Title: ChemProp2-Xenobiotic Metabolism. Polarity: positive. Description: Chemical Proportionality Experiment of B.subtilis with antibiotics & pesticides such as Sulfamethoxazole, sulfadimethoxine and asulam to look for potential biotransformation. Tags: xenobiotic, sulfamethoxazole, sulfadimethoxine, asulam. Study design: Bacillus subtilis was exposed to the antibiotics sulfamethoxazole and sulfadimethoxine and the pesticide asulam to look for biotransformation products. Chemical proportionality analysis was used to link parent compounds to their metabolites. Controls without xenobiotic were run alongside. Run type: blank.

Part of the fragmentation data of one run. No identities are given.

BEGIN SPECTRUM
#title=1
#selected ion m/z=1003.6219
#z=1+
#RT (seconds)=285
# Product m/z | Relative intensity
74.097 | 567
147.186 | 141
183.162 | 1000
184.166 | 33
185.159 | 266
292.228 | 44
294.224 | 35
401.294 | 265
403.291 | 316
405.288 | 45
END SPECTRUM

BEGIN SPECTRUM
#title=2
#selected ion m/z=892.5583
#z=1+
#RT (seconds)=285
# Product m/z | Relative intensity
74.097 | 744
147.186 | 135
183.162 | 1000
185.159 | 148
292.228 | 75
401.294 | 265
403.292 | 138
END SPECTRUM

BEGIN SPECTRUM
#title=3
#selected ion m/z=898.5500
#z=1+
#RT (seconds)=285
# Product m/z | Relative intensity
74.097 | 1000
132.055 | 46
147.186 | 227
183.162 | 769
184.165 | 60
185.159 | 707
294.224 | 63
403.292 | 174
405.289 | 224
407.283 | 40
END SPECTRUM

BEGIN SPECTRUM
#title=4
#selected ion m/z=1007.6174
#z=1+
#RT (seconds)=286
# Product m/z | Relative intensity
74.097 | 755
147.186 | 173
183.163 | 1000
185.159 | 643
294.226 | 80
303.310 | 68
303.344 | 72
401.293 | 113
403.292 | 357
405.289 | 333
END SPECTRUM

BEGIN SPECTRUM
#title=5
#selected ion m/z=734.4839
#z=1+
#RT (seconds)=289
# Product m/z | Relative intensity
74.097 | 1000
147.186 | 125
183.162 | 497
184.166 | 31
185.159 | 475
294.225 | 34
END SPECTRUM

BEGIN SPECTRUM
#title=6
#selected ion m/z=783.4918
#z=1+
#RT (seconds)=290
# Product m/z | Relative intensity
74.097 | 913
147.186 | 142
183.162 | 1000
185.159 | 161
221.888 | 45
292.228 | 66
401.295 | 108
403.290 | 80
END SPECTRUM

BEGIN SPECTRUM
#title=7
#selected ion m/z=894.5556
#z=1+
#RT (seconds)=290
# Product m/z | Relative intensity
74.097 | 884
147.186 | 182
183.162 | 1000
185.159 | 319
292.228 | 65
294.226 | 55
401.294 | 162
403.292 | 237
405.289 | 49
END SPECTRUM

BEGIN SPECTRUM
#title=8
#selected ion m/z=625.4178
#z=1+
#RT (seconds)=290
# Product m/z | Relative intensity
74.097 | 1000
147.186 | 91
183.162 | 222
185.159 | 308
END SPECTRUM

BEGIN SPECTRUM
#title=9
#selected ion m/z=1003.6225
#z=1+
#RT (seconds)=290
# Product m/z | Relative intensity
74.097 | 646
147.186 | 152
183.162 | 1000
185.159 | 273
292.228 | 55
294.224 | 56
303.326 | 37
401.294 | 292
403.291 | 295
405.288 | 43
END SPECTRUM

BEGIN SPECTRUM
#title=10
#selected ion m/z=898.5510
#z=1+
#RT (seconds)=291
# Product m/z | Relative intensity
74.097 | 1000
147.186 | 176
183.162 | 759
184.165 | 85
185.159 | 783
294.225 | 56
401.292 | 46
403.291 | 181
405.287 | 196
407.284 | 41
END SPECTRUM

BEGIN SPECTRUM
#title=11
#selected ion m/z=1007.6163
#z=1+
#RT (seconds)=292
# Product m/z | Relative intensity
74.097 | 844
147.186 | 211
161.172 | 49
183.163 | 1000
185.159 | 751
294.227 | 60
303.325 | 123
401.293 | 105
403.291 | 466
405.290 | 361
END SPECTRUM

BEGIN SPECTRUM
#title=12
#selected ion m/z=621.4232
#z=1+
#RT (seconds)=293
# Product m/z | Relative intensity
74.097 | 1000
147.186 | 96
183.162 | 514
185.159 | 127
END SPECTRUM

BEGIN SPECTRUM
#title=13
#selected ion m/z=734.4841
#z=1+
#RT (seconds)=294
# Product m/z | Relative intensity
74.097 | 1000
147.186 | 122
183.162 | 511
184.166 | 31
185.159 | 484
294.225 | 31
END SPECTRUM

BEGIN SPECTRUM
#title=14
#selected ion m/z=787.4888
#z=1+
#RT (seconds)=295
# Product m/z | Relative intensity
74.097 | 1000
132.055 | 60
146.825 | 33
147.185 | 141
183.163 | 749
185.159 | 510
292.228 | 44
403.288 | 107
405.285 | 65
560.573 | 36
END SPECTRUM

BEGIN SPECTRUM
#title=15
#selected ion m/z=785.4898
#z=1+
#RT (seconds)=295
# Product m/z | Relative intensity
74.097 | 1000
147.186 | 141
183.162 | 790
185.160 | 275
292.228 | 47
294.224 | 53
303.333 | 40
401.292 | 64
403.290 | 88
END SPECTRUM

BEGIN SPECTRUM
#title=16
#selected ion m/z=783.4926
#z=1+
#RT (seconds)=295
# Product m/z | Relative intensity
74.097 | 966
147.186 | 143
183.162 | 1000
185.159 | 153
292.229 | 78
401.296 | 90
403.292 | 88
END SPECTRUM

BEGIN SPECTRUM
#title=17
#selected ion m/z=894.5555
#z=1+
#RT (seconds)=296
# Product m/z | Relative intensity
74.097 | 871
147.186 | 155
183.162 | 1000
185.159 | 319
217.253 | 49
292.229 | 65
294.224 | 45
401.294 | 169
403.291 | 226
405.287 | 43
END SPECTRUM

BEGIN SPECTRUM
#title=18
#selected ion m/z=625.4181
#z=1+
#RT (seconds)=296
# Product m/z | Relative intensity
74.097 | 1000
147.186 | 97
183.162 | 255
185.159 | 360
END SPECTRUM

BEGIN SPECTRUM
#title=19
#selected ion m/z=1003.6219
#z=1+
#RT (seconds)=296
# Product m/z | Relative intensity
74.097 | 613
147.186 | 159
183.163 | 1000
185.160 | 283
292.230 | 63
303.333 | 37
401.294 | 242
403.291 | 310
405.289 | 61
END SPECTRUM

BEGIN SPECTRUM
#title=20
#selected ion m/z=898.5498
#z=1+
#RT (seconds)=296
# Product m/z | Relative intensity
74.097 | 1000
75.100 | 45
147.186 | 213
183.162 | 716
184.165 | 59
185.159 | 745
294.223 | 63
401.292 | 44
403.290 | 178
405.289 | 211
END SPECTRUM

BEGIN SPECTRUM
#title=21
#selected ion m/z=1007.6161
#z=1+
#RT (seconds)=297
# Product m/z | Relative intensity
74.097 | 948
147.185 | 272
183.162 | 1000
185.159 | 756
294.225 | 90
303.331 | 83
328.686 | 52
401.293 | 123
403.291 | 346
405.290 | 351
END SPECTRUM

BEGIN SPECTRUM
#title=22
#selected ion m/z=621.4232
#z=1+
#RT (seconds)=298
# Product m/z | Relative intensity
74.097 | 1000
147.186 | 88
183.162 | 494
185.159 | 117
END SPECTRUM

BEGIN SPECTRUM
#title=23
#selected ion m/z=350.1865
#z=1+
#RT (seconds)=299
# Product m/z | Relative intensity
74.097 | 1000
89.896 | 42
96.078 | 158
101.068 | 47
132.055 | 679
176.988 | 47
221.856 | 122
342.922 | 66
END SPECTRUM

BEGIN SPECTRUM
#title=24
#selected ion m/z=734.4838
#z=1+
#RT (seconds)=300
# Product m/z | Relative intensity
74.097 | 1000
147.186 | 117
183.162 | 503
184.166 | 36
185.159 | 469
END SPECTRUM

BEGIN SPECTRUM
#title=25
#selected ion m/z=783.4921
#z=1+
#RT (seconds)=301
# Product m/z | Relative intensity
74.097 | 880
147.186 | 159
183.162 | 1000
185.159 | 146
292.229 | 47
294.225 | 34
303.337 | 47
401.294 | 104
403.289 | 64
END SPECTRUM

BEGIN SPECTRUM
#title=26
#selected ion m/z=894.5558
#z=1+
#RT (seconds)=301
# Product m/z | Relative intensity
74.097 | 829
147.186 | 151
183.162 | 1000
185.159 | 304
292.228 | 58
294.225 | 50
401.294 | 163
403.291 | 234
405.288 | 39
END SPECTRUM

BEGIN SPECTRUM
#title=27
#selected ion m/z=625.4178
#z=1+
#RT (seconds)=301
# Product m/z | Relative intensity
74.097 | 1000
75.100 | 37
147.186 | 91
183.162 | 233
185.159 | 358
END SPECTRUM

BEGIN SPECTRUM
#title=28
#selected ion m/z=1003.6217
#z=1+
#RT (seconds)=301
# Product m/z | Relative intensity
74.097 | 642
147.186 | 147
183.162 | 1000
185.159 | 258
292.228 | 57
294.226 | 39
303.329 | 38
401.294 | 271
403.291 | 323
405.288 | 48
END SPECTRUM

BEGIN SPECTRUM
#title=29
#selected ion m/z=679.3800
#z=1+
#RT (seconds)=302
# Product m/z | Relative intensity
74.097 | 643
96.079 | 91
132.055 | 1000
134.052 | 201
183.163 | 223
205.144 | 143
241.120 | 125
243.118 | 66
350.186 | 81
352.185 | 87
END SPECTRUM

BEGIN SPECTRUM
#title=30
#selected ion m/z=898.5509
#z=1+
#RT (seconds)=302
# Product m/z | Relative intensity
74.097 | 1000
132.055 | 46
147.186 | 172
183.162 | 787
184.166 | 40
185.159 | 818
186.162 | 42
294.225 | 80
403.291 | 233
405.288 | 244
END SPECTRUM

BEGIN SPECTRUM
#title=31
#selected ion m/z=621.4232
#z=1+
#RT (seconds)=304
# Product m/z | Relative intensity
74.097 | 1000
147.186 | 86
183.162 | 475
185.159 | 119
END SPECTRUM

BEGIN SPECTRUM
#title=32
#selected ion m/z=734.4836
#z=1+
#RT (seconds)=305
# Product m/z | Relative intensity
74.097 | 1000
147.186 | 117
183.162 | 462
185.159 | 463
END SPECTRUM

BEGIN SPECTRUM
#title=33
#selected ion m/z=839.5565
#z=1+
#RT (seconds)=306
# Product m/z | Relative intensity
74.097 | 1000
94.998 | 60
147.186 | 149
167.017 | 66
178.954 | 80
183.163 | 891
185.159 | 133
303.320 | 103
371.105 | 70
401.291 | 82
END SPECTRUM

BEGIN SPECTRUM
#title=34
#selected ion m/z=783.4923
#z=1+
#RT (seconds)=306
# Product m/z | Relative intensity
74.097 | 945
147.186 | 177
183.162 | 1000
185.159 | 165
292.229 | 72
294.224 | 32
303.331 | 32
401.294 | 102
403.289 | 66
END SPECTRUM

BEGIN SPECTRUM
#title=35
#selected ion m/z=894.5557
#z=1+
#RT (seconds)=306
# Product m/z | Relative intensity
74.097 | 821
147.186 | 173
183.162 | 1000
185.159 | 307
292.228 | 60
294.226 | 42
401.294 | 147
403.291 | 195
405.288 | 40
END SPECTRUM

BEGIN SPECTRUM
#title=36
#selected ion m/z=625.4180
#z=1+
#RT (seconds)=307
# Product m/z | Relative intensity
74.097 | 1000
147.186 | 96
183.162 | 261
185.159 | 379
END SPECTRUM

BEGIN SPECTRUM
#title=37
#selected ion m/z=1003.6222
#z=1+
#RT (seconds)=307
# Product m/z | Relative intensity
74.097 | 611
147.186 | 161
183.162 | 1000
185.159 | 268
292.227 | 60
294.224 | 35
401.294 | 273
403.291 | 322
405.286 | 50
END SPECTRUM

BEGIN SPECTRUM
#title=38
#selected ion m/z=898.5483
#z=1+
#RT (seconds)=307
# Product m/z | Relative intensity
74.097 | 1000
75.100 | 35
132.055 | 33
147.186 | 141
183.162 | 484
184.165 | 58
185.159 | 463
294.224 | 34
403.292 | 121
405.287 | 135
END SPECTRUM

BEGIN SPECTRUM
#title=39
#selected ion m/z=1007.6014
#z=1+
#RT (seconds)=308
# Product m/z | Relative intensity
74.097 | 1000
147.185 | 91
183.163 | 415
185.159 | 324
218.073 | 55
218.100 | 77
401.294 | 50
403.291 | 142
405.290 | 117
496.331 | 73
END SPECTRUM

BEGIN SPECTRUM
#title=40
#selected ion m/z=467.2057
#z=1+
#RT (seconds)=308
# Product m/z | Relative intensity
62.982 | 310
65.030 | 52
135.875 | 63
171.923 | 52
198.965 | 841
219.046 | 177
242.955 | 372
311.090 | 492
355.080 | 690
467.205 | 1000
END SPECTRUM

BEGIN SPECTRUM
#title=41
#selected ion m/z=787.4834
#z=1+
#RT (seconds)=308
# Product m/z | Relative intensity
57.071 | 34
74.097 | 1000
132.055 | 48
147.186 | 84
183.163 | 360
185.159 | 243
217.245 | 120
303.317 | 30
403.291 | 62
405.286 | 34
END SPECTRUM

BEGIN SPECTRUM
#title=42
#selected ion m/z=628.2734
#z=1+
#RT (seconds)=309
# Product m/z | Relative intensity
58.033 | 59
74.097 | 1000
183.163 | 236
185.161 | 122
186.163 | 88
END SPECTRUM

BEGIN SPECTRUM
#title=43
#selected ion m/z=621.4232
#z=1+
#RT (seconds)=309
# Product m/z | Relative intensity
74.097 | 1000
147.186 | 89
183.162 | 531
185.159 | 139
END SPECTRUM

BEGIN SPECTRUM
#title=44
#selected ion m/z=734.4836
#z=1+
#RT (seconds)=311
# Product m/z | Relative intensity
74.097 | 1000
75.100 | 31
147.186 | 121
183.162 | 496
185.159 | 485
294.225 | 37
END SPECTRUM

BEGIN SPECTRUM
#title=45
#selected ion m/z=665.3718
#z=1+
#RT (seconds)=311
# Product m/z | Relative intensity
74.097 | 1000
183.162 | 131
220.953 | 78
220.973 | 121
227.111 | 173
229.109 | 180
242.959 | 54
433.075 | 55
639.918 | 57
END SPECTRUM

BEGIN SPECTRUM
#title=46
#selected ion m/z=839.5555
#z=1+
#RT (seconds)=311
# Product m/z | Relative intensity
74.097 | 1000
90.110 | 52
147.185 | 84
178.051 | 64
183.163 | 863
185.159 | 118
222.003 | 90
222.022 | 102
401.295 | 120
403.290 | 64
END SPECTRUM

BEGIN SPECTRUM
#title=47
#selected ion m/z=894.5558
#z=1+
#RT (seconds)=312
# Product m/z | Relative intensity
74.097 | 777
147.186 | 153
183.162 | 1000
185.159 | 322
292.229 | 74
294.225 | 52
401.294 | 174
403.291 | 226
405.289 | 48
END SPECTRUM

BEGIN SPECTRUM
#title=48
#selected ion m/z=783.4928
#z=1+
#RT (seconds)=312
# Product m/z | Relative intensity
74.097 | 963
147.186 | 159
183.162 | 1000
185.159 | 170
292.228 | 77
401.292 | 96
403.289 | 70
END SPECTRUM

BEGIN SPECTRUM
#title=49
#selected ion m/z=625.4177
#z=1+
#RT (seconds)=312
# Product m/z | Relative intensity
74.097 | 1000
75.100 | 32
147.186 | 89
183.162 | 251
185.159 | 341
END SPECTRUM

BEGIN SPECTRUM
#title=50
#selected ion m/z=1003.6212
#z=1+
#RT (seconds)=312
# Product m/z | Relative intensity
74.097 | 621
147.186 | 134
183.162 | 1000
185.159 | 273
219.279 | 42
292.228 | 73
294.226 | 46
401.293 | 273
403.291 | 306
405.289 | 51
END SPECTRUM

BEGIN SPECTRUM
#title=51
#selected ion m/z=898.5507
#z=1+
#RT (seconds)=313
# Product m/z | Relative intensity
74.097 | 1000
75.100 | 40
132.055 | 42
147.186 | 178
183.162 | 700
184.166 | 73
185.159 | 672
294.224 | 59
403.290 | 189
405.289 | 166
END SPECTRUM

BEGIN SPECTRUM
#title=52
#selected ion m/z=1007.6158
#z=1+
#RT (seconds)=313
# Product m/z | Relative intensity
74.097 | 901
147.186 | 186
183.162 | 1000
185.159 | 699
294.225 | 68
303.309 | 82
303.345 | 98
401.297 | 103
403.291 | 433
405.286 | 293
END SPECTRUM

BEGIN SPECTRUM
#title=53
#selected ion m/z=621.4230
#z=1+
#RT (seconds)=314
# Product m/z | Relative intensity
74.097 | 1000
147.186 | 86
183.162 | 501
185.159 | 125
END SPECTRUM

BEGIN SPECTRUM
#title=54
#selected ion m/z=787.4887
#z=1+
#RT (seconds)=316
# Product m/z | Relative intensity
74.097 | 1000
132.055 | 110
147.186 | 162
183.162 | 649
184.165 | 45
185.160 | 500
294.226 | 50
303.339 | 71
403.293 | 124
405.291 | 52
END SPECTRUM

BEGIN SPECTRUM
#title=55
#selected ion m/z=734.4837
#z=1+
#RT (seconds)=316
# Product m/z | Relative intensity
74.097 | 1000
147.186 | 127
183.162 | 492
184.166 | 31
185.159 | 471
294.225 | 35
END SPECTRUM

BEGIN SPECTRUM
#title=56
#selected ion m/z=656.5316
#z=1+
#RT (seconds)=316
# Product m/z | Relative intensity
57.070 | 130
67.363 | 36
73.775 | 36
74.097 | 1000
77.257 | 36
86.398 | 39
217.441 | 117
217.468 | 186
225.469 | 37
303.327 | 55
END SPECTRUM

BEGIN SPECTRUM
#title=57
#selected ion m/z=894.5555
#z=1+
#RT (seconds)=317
# Product m/z | Relative intensity
74.097 | 741
147.186 | 137
183.162 | 1000
185.159 | 337
292.228 | 58
294.226 | 53
401.293 | 155
403.291 | 248
405.288 | 51
END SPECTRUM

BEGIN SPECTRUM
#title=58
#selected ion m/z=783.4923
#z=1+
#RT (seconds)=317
# Product m/z | Relative intensity
74.097 | 1000
147.186 | 142
183.162 | 938
185.160 | 147
292.227 | 59
303.323 | 37
401.294 | 111
403.290 | 62
END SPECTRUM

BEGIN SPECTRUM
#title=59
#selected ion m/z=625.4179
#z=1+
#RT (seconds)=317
# Product m/z | Relative intensity
74.097 | 1000
147.186 | 91
183.162 | 252
185.159 | 332
217.764 | 32
END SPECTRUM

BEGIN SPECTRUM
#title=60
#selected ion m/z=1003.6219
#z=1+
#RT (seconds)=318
# Product m/z | Relative intensity
74.097 | 711
147.186 | 146
183.162 | 1000
185.159 | 279
292.226 | 71
294.225 | 36
303.322 | 43
401.294 | 229
403.291 | 293
405.289 | 63
END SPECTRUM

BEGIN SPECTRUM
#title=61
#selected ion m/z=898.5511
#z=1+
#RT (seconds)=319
# Product m/z | Relative intensity
74.097 | 1000
132.055 | 40
147.186 | 177
183.163 | 711
184.165 | 58
185.159 | 629
218.859 | 111
294.226 | 51
403.291 | 185
405.290 | 195
END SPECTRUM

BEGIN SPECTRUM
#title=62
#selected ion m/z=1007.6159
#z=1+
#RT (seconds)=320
# Product m/z | Relative intensity
74.097 | 956
147.185 | 204
183.162 | 1000
184.166 | 73
185.159 | 721
294.225 | 66
401.294 | 103
403.290 | 295
405.289 | 265
407.287 | 56
END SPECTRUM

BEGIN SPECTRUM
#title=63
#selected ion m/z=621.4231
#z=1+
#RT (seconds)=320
# Product m/z | Relative intensity
74.097 | 1000
147.186 | 89
183.162 | 506
185.159 | 125
END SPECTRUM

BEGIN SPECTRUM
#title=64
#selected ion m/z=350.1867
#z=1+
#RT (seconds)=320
# Product m/z | Relative intensity
57.071 | 35
74.097 | 1000
96.079 | 170
132.055 | 592
223.927 | 48
223.949 | 33
END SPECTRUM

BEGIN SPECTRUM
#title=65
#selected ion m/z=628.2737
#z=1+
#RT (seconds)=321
# Product m/z | Relative intensity
74.097 | 1000
75.101 | 68
183.162 | 231
185.159 | 169
190.014 | 84
299.079 | 76
301.077 | 61
303.313 | 86
438.995 | 37
615.638 | 41
END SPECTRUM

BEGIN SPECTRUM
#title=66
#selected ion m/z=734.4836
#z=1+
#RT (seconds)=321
# Product m/z | Relative intensity
74.097 | 1000
147.186 | 121
183.162 | 459
184.166 | 34
185.159 | 467
END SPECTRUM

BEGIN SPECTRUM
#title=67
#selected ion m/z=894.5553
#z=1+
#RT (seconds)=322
# Product m/z | Relative intensity
74.097 | 828
147.186 | 175
183.162 | 1000
185.159 | 322
292.229 | 52
294.225 | 49
401.294 | 153
403.291 | 216
405.286 | 37
END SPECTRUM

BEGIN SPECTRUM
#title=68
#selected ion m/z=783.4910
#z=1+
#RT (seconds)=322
# Product m/z | Relative intensity
74.097 | 996
147.186 | 143
183.162 | 1000
185.160 | 159
292.229 | 82
303.330 | 36
401.294 | 106
403.291 | 112
END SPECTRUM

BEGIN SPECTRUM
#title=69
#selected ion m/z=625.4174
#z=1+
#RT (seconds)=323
# Product m/z | Relative intensity
74.097 | 1000
147.186 | 88
183.162 | 248
185.159 | 348
END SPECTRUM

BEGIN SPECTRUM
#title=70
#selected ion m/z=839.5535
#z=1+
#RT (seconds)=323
# Product m/z | Relative intensity
74.097 | 1000
83.948 | 59
122.887 | 62
147.186 | 152
183.162 | 969
185.159 | 128
303.341 | 104
401.293 | 122
403.295 | 77
492.027 | 60
END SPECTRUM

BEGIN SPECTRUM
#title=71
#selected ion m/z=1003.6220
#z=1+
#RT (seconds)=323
# Product m/z | Relative intensity
74.097 | 665
147.186 | 147
183.162 | 1000
185.159 | 279
292.228 | 69
294.225 | 46
401.294 | 236
403.291 | 313
405.290 | 51
END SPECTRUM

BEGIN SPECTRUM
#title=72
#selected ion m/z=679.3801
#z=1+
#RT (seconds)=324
# Product m/z | Relative intensity
74.097 | 574
96.079 | 95
132.055 | 1000
134.052 | 205
183.162 | 199
205.144 | 149
241.121 | 125
243.119 | 57
350.188 | 72
352.184 | 73
END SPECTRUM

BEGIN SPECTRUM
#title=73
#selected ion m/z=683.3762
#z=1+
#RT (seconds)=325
# Product m/z | Relative intensity
74.097 | 906
96.079 | 159
132.055 | 994
134.052 | 1000
183.162 | 229
185.159 | 157
205.144 | 141
207.141 | 130
243.118 | 178
352.183 | 113
END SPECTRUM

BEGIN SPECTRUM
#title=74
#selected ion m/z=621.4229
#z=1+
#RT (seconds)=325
# Product m/z | Relative intensity
74.097 | 1000
147.186 | 97
183.162 | 531
185.159 | 129
END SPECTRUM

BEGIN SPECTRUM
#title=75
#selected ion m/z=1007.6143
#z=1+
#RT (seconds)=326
# Product m/z | Relative intensity
74.097 | 1000
147.186 | 224
183.162 | 969
184.165 | 72
185.159 | 822
294.225 | 68
401.292 | 91
403.291 | 438
404.295 | 60
405.287 | 302
END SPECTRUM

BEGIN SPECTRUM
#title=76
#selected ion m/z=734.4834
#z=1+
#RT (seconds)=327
# Product m/z | Relative intensity
74.097 | 1000
147.186 | 124
183.162 | 494
185.159 | 472
294.225 | 32
END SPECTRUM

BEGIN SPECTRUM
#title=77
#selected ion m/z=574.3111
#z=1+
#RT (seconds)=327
# Product m/z | Relative intensity
74.097 | 1000
87.080 | 36
96.079 | 173
132.055 | 638
134.052 | 865
183.162 | 54
185.159 | 125
205.144 | 50
207.141 | 84
243.118 | 57
END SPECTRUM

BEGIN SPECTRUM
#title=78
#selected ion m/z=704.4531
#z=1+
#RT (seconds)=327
# Product m/z | Relative intensity
67.077 | 65
74.097 | 1000
111.074 | 52
147.185 | 139
155.131 | 91
183.163 | 350
185.159 | 250
218.953 | 270
233.802 | 55
287.166 | 54
END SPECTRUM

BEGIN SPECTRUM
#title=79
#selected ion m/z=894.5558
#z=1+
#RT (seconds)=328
# Product m/z | Relative intensity
74.097 | 875
147.186 | 158
183.162 | 1000
185.159 | 310
292.228 | 63
294.225 | 47
401.293 | 137
403.291 | 207
405.288 | 40
END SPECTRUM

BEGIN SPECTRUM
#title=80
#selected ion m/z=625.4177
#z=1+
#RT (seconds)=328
# Product m/z | Relative intensity
74.097 | 1000
147.186 | 80
183.162 | 234
185.159 | 346
END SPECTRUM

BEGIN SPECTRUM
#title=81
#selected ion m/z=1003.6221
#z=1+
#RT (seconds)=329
# Product m/z | Relative intensity
74.097 | 638
147.186 | 161
183.162 | 1000
185.159 | 284
292.229 | 46
294.225 | 39
401.294 | 281
403.291 | 319
405.287 | 63
END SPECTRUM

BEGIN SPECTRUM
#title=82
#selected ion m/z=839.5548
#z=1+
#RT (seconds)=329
# Product m/z | Relative intensity
67.064 | 55
74.097 | 982
147.186 | 126
183.162 | 1000
185.159 | 137
224.104 | 60
401.294 | 74
403.293 | 80
442.755 | 64
509.504 | 56
END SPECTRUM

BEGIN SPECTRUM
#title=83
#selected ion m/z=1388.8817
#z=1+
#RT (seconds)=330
# Product m/z | Relative intensity
147.186 | 140
183.162 | 1000
185.159 | 301
292.227 | 90
303.311 | 57
303.344 | 66
401.294 | 264
403.288 | 260
405.291 | 58
496.261 | 59
END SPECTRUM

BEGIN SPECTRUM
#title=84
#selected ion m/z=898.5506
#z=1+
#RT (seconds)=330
# Product m/z | Relative intensity
74.097 | 1000
132.055 | 58
147.186 | 205
183.162 | 802
184.165 | 74
185.159 | 773
294.223 | 87
303.321 | 60
403.292 | 173
405.288 | 226
END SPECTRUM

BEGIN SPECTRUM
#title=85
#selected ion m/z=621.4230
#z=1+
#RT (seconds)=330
# Product m/z | Relative intensity
74.097 | 1000
147.186 | 98
183.162 | 500
185.159 | 128
END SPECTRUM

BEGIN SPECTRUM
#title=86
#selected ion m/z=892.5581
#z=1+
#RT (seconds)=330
# Product m/z | Relative intensity
74.097 | 719
147.186 | 144
183.162 | 1000
185.159 | 146
292.228 | 79
401.294 | 214
403.291 | 142
END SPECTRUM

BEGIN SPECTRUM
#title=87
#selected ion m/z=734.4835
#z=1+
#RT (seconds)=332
# Product m/z | Relative intensity
74.097 | 1000
75.100 | 32
147.186 | 120
183.162 | 487
184.166 | 32
185.159 | 476
294.226 | 31
END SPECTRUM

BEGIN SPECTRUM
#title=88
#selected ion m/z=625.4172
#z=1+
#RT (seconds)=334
# Product m/z | Relative intensity
74.097 | 1000
147.186 | 89
183.162 | 260
185.159 | 353
END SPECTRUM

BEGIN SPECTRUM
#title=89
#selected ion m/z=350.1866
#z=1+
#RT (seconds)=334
# Product m/z | Relative intensity
74.097 | 1000
96.079 | 188
132.055 | 657
END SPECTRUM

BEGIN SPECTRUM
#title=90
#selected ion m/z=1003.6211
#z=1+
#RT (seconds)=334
# Product m/z | Relative intensity
74.097 | 680
91.058 | 66
147.186 | 146
183.162 | 1000
185.159 | 305
292.228 | 68
303.332 | 60
401.294 | 270
403.291 | 377
405.288 | 54
END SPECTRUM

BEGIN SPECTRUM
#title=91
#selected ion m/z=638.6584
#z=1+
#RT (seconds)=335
# Product m/z | Relative intensity
74.097 | 649
281.295 | 230
282.279 | 1000
299.305 | 288
309.327 | 236
310.311 | 912
327.336 | 206
430.856 | 46
528.765 | 43
565.565 | 137
END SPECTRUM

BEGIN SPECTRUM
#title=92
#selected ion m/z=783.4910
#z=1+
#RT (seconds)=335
# Product m/z | Relative intensity
74.097 | 1000
147.185 | 129
183.162 | 944
185.159 | 167
218.130 | 64
218.155 | 86
292.226 | 85
303.333 | 46
401.293 | 88
403.289 | 79
END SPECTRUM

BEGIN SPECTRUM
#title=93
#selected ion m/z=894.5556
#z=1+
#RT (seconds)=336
# Product m/z | Relative intensity
74.097 | 870
147.186 | 154
183.162 | 1000
185.159 | 304
217.899 | 86
292.228 | 53
294.227 | 56
401.295 | 150
403.292 | 241
405.288 | 35
END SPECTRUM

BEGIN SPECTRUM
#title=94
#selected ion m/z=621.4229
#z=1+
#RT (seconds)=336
# Product m/z | Relative intensity
74.097 | 1000
147.186 | 98
183.162 | 486
185.159 | 114
END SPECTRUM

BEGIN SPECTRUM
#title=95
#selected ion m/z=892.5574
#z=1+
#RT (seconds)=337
# Product m/z | Relative intensity
74.097 | 803
147.186 | 137
183.162 | 1000
185.159 | 135
292.229 | 71
401.294 | 203
403.291 | 148
END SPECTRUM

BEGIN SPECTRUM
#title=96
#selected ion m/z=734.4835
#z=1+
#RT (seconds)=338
# Product m/z | Relative intensity
74.097 | 1000
147.186 | 124
183.162 | 493
184.166 | 31
185.159 | 481
294.225 | 32
END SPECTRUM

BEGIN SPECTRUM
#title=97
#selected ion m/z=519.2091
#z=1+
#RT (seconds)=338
# Product m/z | Relative intensity
56.981 | 46
74.097 | 1000
183.162 | 150
303.333 | 164
END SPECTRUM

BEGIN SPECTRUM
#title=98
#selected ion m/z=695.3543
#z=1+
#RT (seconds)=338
# Product m/z | Relative intensity
74.097 | 206
112.053 | 191
148.029 | 1000
150.026 | 234
216.190 | 36
257.094 | 39
348.279 | 38
366.160 | 58
368.153 | 41
545.749 | 38
END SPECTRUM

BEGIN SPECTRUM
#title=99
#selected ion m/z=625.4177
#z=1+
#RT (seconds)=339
# Product m/z | Relative intensity
74.097 | 1000
75.100 | 33
147.186 | 93
183.163 | 287
185.159 | 377
217.259 | 54
END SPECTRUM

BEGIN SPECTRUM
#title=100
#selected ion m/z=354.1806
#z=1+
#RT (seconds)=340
# Product m/z | Relative intensity
61.940 | 57
74.097 | 1000
96.079 | 208
116.956 | 52
124.963 | 54
132.055 | 225
133.998 | 48
134.053 | 384
200.171 | 50
303.335 | 93
END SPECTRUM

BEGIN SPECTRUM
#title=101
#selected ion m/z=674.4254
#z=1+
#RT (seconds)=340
# Product m/z | Relative intensity
57.071 | 47
74.097 | 1000
90.886 | 33
147.185 | 68
156.124 | 31
183.162 | 468
185.159 | 112
191.896 | 35
303.321 | 56
END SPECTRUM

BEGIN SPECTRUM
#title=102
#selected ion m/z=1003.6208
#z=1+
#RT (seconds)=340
# Product m/z | Relative intensity
73.047 | 75
74.097 | 793
91.058 | 124
147.185 | 198
167.056 | 64
183.162 | 1000
185.160 | 257
303.326 | 195
401.293 | 357
403.291 | 262
END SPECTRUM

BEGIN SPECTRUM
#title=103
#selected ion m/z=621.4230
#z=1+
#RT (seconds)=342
# Product m/z | Relative intensity
74.097 | 1000
147.186 | 89
183.162 | 494
185.159 | 118
END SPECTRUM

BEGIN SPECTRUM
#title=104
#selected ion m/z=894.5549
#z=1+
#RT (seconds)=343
# Product m/z | Relative intensity
74.097 | 814
147.186 | 134
183.162 | 1000
185.159 | 387
292.228 | 64
294.225 | 47
303.327 | 64
401.295 | 174
403.291 | 273
405.289 | 54
END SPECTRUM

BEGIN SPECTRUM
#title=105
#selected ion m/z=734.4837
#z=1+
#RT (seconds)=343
# Product m/z | Relative intensity
74.097 | 1000
147.186 | 122
183.162 | 518
184.166 | 34
185.159 | 490
294.224 | 34
END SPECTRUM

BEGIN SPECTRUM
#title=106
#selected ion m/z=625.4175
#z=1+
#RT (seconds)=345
# Product m/z | Relative intensity
74.097 | 1000
147.186 | 77
183.162 | 240
185.159 | 344
217.265 | 64
END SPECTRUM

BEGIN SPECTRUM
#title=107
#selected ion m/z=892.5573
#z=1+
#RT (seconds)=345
# Product m/z | Relative intensity
74.097 | 756
147.186 | 140
183.162 | 1000
185.159 | 91
292.229 | 63
303.319 | 46
401.295 | 170
403.291 | 99
END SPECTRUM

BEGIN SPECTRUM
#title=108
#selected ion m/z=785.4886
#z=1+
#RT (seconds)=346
# Product m/z | Relative intensity
57.070 | 48
74.097 | 1000
75.101 | 56
88.907 | 44
147.185 | 49
183.162 | 445
185.160 | 147
303.321 | 141
303.356 | 45
403.291 | 62
END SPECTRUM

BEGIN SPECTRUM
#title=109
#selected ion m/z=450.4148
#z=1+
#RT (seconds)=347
# Product m/z | Relative intensity
50.816 | 45
57.071 | 100
58.743 | 52
61.245 | 45
68.220 | 45
74.097 | 1000
133.349 | 49
217.719 | 365
240.586 | 49
303.323 | 77
END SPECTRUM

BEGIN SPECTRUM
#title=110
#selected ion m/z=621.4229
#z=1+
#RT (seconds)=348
# Product m/z | Relative intensity
74.097 | 1000
147.186 | 97
183.162 | 505
185.159 | 125
END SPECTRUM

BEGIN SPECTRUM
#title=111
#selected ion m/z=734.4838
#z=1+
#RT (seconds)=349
# Product m/z | Relative intensity
74.097 | 1000
147.186 | 114
183.162 | 505
184.166 | 38
185.159 | 462
294.225 | 30
END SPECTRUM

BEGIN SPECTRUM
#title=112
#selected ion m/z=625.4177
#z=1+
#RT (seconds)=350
# Product m/z | Relative intensity
74.097 | 1000
147.186 | 95
183.162 | 221
185.160 | 341
END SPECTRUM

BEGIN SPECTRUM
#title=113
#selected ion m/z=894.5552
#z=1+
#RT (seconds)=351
# Product m/z | Relative intensity
74.097 | 839
147.186 | 162
183.162 | 1000
185.159 | 326
292.229 | 100
294.227 | 38
401.295 | 160
402.296 | 33
403.292 | 234
405.287 | 34
END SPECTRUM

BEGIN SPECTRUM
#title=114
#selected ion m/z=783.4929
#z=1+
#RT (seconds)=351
# Product m/z | Relative intensity
74.097 | 1000
91.126 | 49
147.185 | 104
183.162 | 767
185.159 | 89
190.865 | 44
205.834 | 42
401.292 | 73
403.291 | 53
471.839 | 56
END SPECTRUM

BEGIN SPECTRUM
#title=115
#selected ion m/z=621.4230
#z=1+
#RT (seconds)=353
# Product m/z | Relative intensity
74.097 | 1000
147.186 | 91
183.162 | 492
185.159 | 120
END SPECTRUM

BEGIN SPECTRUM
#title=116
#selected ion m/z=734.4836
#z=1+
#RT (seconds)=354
# Product m/z | Relative intensity
74.097 | 1000
147.186 | 138
183.162 | 500
184.166 | 33
185.159 | 508
294.226 | 35
END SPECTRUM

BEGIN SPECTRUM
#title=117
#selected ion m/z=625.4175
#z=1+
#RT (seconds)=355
# Product m/z | Relative intensity
74.097 | 1000
75.100 | 35
147.186 | 94
183.162 | 263
185.159 | 362
END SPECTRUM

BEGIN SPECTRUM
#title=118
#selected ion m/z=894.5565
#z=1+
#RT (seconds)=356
# Product m/z | Relative intensity
74.097 | 1000
147.185 | 144
183.163 | 953
185.159 | 360
195.135 | 63
292.227 | 91
298.881 | 60
401.294 | 91
403.290 | 244
END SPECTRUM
